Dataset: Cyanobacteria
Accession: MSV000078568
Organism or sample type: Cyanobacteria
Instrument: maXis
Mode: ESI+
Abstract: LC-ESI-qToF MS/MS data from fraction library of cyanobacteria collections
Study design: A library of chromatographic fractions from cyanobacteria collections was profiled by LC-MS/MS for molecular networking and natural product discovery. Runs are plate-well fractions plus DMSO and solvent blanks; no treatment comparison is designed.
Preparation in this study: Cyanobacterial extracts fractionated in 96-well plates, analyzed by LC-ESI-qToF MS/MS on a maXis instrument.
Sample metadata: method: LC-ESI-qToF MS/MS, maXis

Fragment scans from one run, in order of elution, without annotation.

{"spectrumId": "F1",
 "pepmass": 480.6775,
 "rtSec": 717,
 "productMz": [98.057, 227.788, 229.283, 241.274, 250.250, 256.300, 268.295, 281.917, 282.308, 347.036, 363.176, 384.343, 407.352, 418.984, 438.465, 441.294, 477.404, 478.523],
 "height": [435, 391, 383, 339, 565, 391, 426, 470, 365, 461, 435, 409, 383, 348, 348, 418, 435, 1000]}

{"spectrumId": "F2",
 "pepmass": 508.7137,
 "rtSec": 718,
 "productMz": [218.924, 226.952, 254.284, 256.261, 262.902, 284.291, 285.292, 303.896, 333.173, 362.927, 371.160, 372.165, 375.211, 450.699, 504.814, 506.461, 506.531, 506.568],
 "height": [268, 881, 278, 985, 273, 454, 387, 346, 253, 485, 469, 382, 278, 242, 278, 320, 577, 1000]}

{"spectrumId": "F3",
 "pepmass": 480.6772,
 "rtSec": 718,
 "productMz": [145.106, 207.178, 226.948, 228.272, 243.290, 256.260, 273.130, 326.309, 339.230, 350.030, 382.297, 418.219, 441.293, 462.394, 464.515, 474.305, 477.856, 478.412],
 "height": [966, 650, 650, 700, 700, 750, 800, 666, 867, 650, 650, 966, 1000, 683, 733, 650, 783, 683]}

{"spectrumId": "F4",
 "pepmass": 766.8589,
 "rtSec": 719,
 "productMz": [158.964, 226.283, 226.951, 227.957, 236.148, 362.928, 430.916, 447.903, 482.387, 498.904, 499.967, 500.389, 502.424, 503.420, 535.381, 566.890, 634.875, 764.652],
 "height": [163, 74, 1000, 135, 165, 176, 294, 125, 119, 315, 76, 244, 79, 103, 78, 269, 144, 82]}

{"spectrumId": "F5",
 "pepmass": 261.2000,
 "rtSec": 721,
 "productMz": [190.982, 195.134, 259.114, 259.147],
 "height": [720, 1000, 960, 720]}

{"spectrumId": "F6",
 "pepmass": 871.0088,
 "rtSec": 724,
 "productMz": [158.964, 161.017, 193.196, 226.951, 283.151, 362.923, 430.909, 466.549, 498.903, 499.924, 566.892, 567.892, 634.866, 702.862, 729.607, 770.669, 803.572, 867.565],
 "height": [176, 76, 82, 1000, 77, 190, 214, 74, 118, 111, 172, 90, 134, 97, 92, 76, 92, 103]}

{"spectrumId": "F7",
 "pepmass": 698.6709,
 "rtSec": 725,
 "productMz": [147.114, 158.961, 174.940, 219.107, 226.950, 359.160, 362.923, 430.914, 461.406, 490.852, 498.905, 563.469, 566.887, 634.880, 695.459, 696.511, 696.655, 696.700],
 "height": [51, 152, 56, 73, 1000, 51, 125, 286, 73, 50, 105, 53, 224, 138, 50, 69, 88, 54]}

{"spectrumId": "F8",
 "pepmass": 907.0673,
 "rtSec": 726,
 "productMz": [158.963, 179.101, 226.950, 285.130, 294.940, 358.953, 362.926, 371.168, 375.211, 430.906, 494.566, 500.923, 634.870, 635.288, 635.907, 702.863, 770.851, 838.830],
 "height": [238, 95, 1000, 93, 147, 109, 386, 109, 134, 248, 99, 95, 329, 99, 120, 341, 355, 163]}

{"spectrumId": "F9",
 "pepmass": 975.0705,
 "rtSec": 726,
 "productMz": [158.962, 159.966, 226.950, 294.937, 362.926, 430.913, 430.949, 432.962, 466.533, 494.567, 498.896, 634.867, 646.835, 702.860, 770.851, 771.857, 838.838, 906.828],
 "height": [206, 122, 1000, 133, 246, 235, 82, 83, 126, 107, 119, 121, 99, 206, 126, 99, 126, 93]}

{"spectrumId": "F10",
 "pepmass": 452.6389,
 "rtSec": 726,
 "productMz": [158.097, 226.948, 229.274, 258.280, 259.018, 271.318, 371.159, 409.291, 414.365, 415.496, 437.478, 450.740],
 "height": [433, 1000, 453, 536, 330, 381, 381, 320, 495, 536, 361, 423]}

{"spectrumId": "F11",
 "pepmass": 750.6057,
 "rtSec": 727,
 "productMz": [158.964, 226.951, 430.930, 488.423, 494.563, 541.207, 694.341, 709.377, 710.382, 710.455, 711.378, 712.392, 713.390, 746.625, 746.844, 747.639, 747.845, 748.861],
 "height": [82, 166, 90, 120, 100, 84, 107, 1000, 396, 86, 803, 176, 92, 94, 104, 116, 236, 96]}

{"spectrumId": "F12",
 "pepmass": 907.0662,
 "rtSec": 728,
 "productMz": [158.964, 226.951, 294.939, 362.926, 430.913, 431.922, 472.910, 494.568, 498.898, 523.610, 634.877, 635.877, 636.890, 702.863, 715.875, 770.852, 775.522, 904.561],
 "height": [125, 1000, 91, 272, 275, 118, 81, 128, 147, 69, 529, 68, 66, 141, 68, 326, 71, 76]}

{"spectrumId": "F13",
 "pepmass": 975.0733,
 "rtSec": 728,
 "productMz": [133.100, 226.953, 227.952, 352.901, 362.926, 430.914, 447.372, 466.534, 467.535, 498.897, 566.897, 634.871, 702.861, 703.886, 770.857, 838.837, 906.810, 940.816],
 "height": [101, 1000, 151, 101, 811, 354, 105, 300, 149, 137, 165, 239, 302, 131, 320, 296, 113, 105]}

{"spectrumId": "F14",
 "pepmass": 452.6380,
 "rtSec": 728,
 "productMz": [166.104, 180.987, 189.985, 190.977, 200.220, 228.269, 236.740, 242.285, 254.293, 261.051, 262.032, 301.168, 324.364, 367.039, 385.174, 437.495, 449.032, 449.466],
 "height": [1000, 758, 591, 606, 560, 606, 591, 773, 591, 606, 712, 636, 560, 530, 500, 727, 546, 818]}

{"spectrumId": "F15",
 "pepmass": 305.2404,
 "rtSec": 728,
 "productMz": [205.055, 213.239, 236.923, 239.090, 247.122, 287.192, 303.118, 303.167],
 "height": [567, 621, 500, 648, 1000, 527, 635, 675]}

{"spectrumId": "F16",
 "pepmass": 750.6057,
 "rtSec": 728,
 "productMz": [116.153, 226.951, 229.959, 370.267, 447.920, 499.340, 628.392, 659.554, 709.381, 710.379, 711.380, 712.385, 713.394, 746.846, 747.537, 747.622, 747.860, 748.844],
 "height": [64, 137, 52, 52, 75, 54, 54, 54, 1000, 448, 489, 91, 83, 155, 62, 107, 90, 124]}

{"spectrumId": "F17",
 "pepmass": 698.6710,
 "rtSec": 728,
 "productMz": [122.971, 158.964, 194.999, 226.951, 294.974, 362.927, 430.913, 446.506, 493.120, 498.907, 528.924, 556.788, 556.863, 566.888, 629.031, 634.878, 669.469, 681.469],
 "height": [86, 374, 83, 1000, 77, 180, 575, 77, 86, 226, 84, 75, 83, 417, 79, 117, 75, 154]}

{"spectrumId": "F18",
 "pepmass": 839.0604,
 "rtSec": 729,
 "productMz": [157.116, 158.963, 226.951, 227.952, 271.178, 291.193, 362.927, 430.915, 466.526, 498.907, 566.888, 587.453, 595.846, 634.869, 702.860, 703.867, 770.847, 836.542],
 "height": [81, 225, 1000, 74, 72, 74, 278, 497, 104, 100, 509, 74, 74, 150, 687, 117, 87, 74]}

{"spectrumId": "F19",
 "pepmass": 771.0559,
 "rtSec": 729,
 "productMz": [90.983, 123.115, 158.964, 226.951, 292.972, 294.942, 362.924, 364.927, 430.915, 431.917, 473.071, 498.902, 500.913, 566.890, 567.887, 634.882, 767.651, 767.787],
 "height": [95, 78, 318, 1000, 81, 135, 338, 105, 207, 115, 99, 413, 88, 425, 132, 281, 108, 104]}

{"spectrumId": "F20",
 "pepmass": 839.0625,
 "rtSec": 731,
 "productMz": [158.963, 226.950, 227.956, 294.937, 362.923, 371.294, 430.913, 498.893, 566.887, 567.887, 579.030, 598.433, 634.879, 702.862, 703.865, 770.721, 770.852, 771.485],
 "height": [79, 1000, 91, 89, 87, 62, 234, 129, 388, 94, 71, 66, 157, 367, 143, 82, 118, 65]}

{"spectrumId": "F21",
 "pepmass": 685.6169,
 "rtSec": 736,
 "productMz": [132.990, 137.115, 158.966, 226.950, 256.961, 294.965, 311.918, 430.913, 433.919, 447.906, 469.925, 498.228, 520.573, 682.520, 682.624, 683.429, 683.631, 685.608],
 "height": [230, 215, 226, 1000, 204, 208, 185, 423, 181, 283, 185, 189, 181, 245, 196, 849, 355, 264]}

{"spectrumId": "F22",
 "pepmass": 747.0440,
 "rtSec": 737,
 "productMz": [226.950, 268.963, 362.914, 372.871, 494.568, 495.573, 540.906, 660.550, 661.543, 673.573, 693.360, 709.379, 710.379, 711.377, 731.682, 742.632, 744.567, 744.824],
 "height": [216, 119, 135, 112, 147, 177, 108, 128, 126, 131, 204, 1000, 264, 234, 122, 112, 119, 151]}

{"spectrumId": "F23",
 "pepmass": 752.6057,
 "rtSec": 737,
 "productMz": [223.779, 226.950, 362.926, 430.903, 486.401, 488.425, 494.558, 631.418, 693.349, 695.343, 708.984, 709.380, 710.380, 711.379, 712.382, 748.619, 748.857, 750.668],
 "height": [90, 299, 166, 159, 90, 106, 123, 94, 137, 137, 90, 1000, 746, 871, 252, 94, 108, 135]}

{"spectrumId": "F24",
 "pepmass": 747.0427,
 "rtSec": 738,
 "productMz": [146.122, 163.151, 200.951, 226.950, 327.892, 353.909, 488.425, 494.563, 494.592, 495.574, 659.559, 672.579, 679.955, 709.384, 710.390, 711.380, 744.829, 745.504],
 "height": [130, 127, 204, 185, 121, 123, 125, 226, 169, 125, 196, 132, 121, 1000, 297, 242, 332, 143]}

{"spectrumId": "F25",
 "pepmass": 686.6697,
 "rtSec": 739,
 "productMz": [162.110, 200.945, 213.965, 243.178, 278.211, 278.945, 289.244, 294.308, 345.226, 353.100, 430.907, 619.411, 650.921, 668.120, 683.434, 683.560, 683.634, 684.446],
 "height": [602, 807, 634, 538, 473, 527, 462, 473, 538, 570, 624, 548, 473, 548, 1000, 516, 548, 752]}

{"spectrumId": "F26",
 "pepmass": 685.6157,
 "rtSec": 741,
 "productMz": [90.978, 175.048, 226.954, 243.945, 263.135, 268.953, 279.125, 301.057, 308.145, 313.300, 327.201, 460.821, 522.600, 548.900, 663.038, 683.436, 683.615, 683.940],
 "height": [344, 290, 270, 263, 263, 284, 270, 311, 378, 331, 270, 263, 284, 284, 263, 1000, 297, 270]}

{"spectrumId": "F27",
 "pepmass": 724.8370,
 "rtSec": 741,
 "productMz": [73.966, 144.101, 218.921, 226.954, 320.864, 362.920, 422.873, 460.401, 461.396, 488.423, 494.564, 566.890, 685.438, 686.437, 687.442, 702.854, 704.649, 721.462],
 "height": [92, 90, 83, 262, 83, 139, 87, 105, 107, 185, 114, 83, 1000, 774, 209, 105, 90, 162]}

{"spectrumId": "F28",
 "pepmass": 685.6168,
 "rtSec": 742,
 "productMz": [119.088, 226.947, 243.935, 270.316, 287.011, 311.924, 371.201, 429.083, 430.913, 565.379, 568.392, 588.065, 600.874, 634.870, 682.632, 683.434, 683.635, 683.712],
 "height": [233, 1000, 214, 185, 189, 251, 182, 207, 327, 189, 222, 204, 204, 236, 214, 709, 378, 193]}

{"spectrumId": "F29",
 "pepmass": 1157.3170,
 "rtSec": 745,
 "productMz": [158.964, 226.952, 294.936, 430.912, 494.564, 495.566, 496.573, 498.903, 872.818],
 "height": [61, 107, 50, 91, 1000, 407, 135, 44, 44]}

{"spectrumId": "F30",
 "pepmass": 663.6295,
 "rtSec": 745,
 "productMz": [158.963, 226.948, 362.930, 363.172, 383.134, 384.145, 439.199, 439.278, 440.207, 495.263, 496.266, 497.270, 551.322, 552.331, 592.500, 607.387, 608.392, 661.446],
 "height": [352, 310, 365, 133, 352, 166, 548, 103, 256, 1000, 256, 146, 334, 181, 172, 393, 112, 162]}
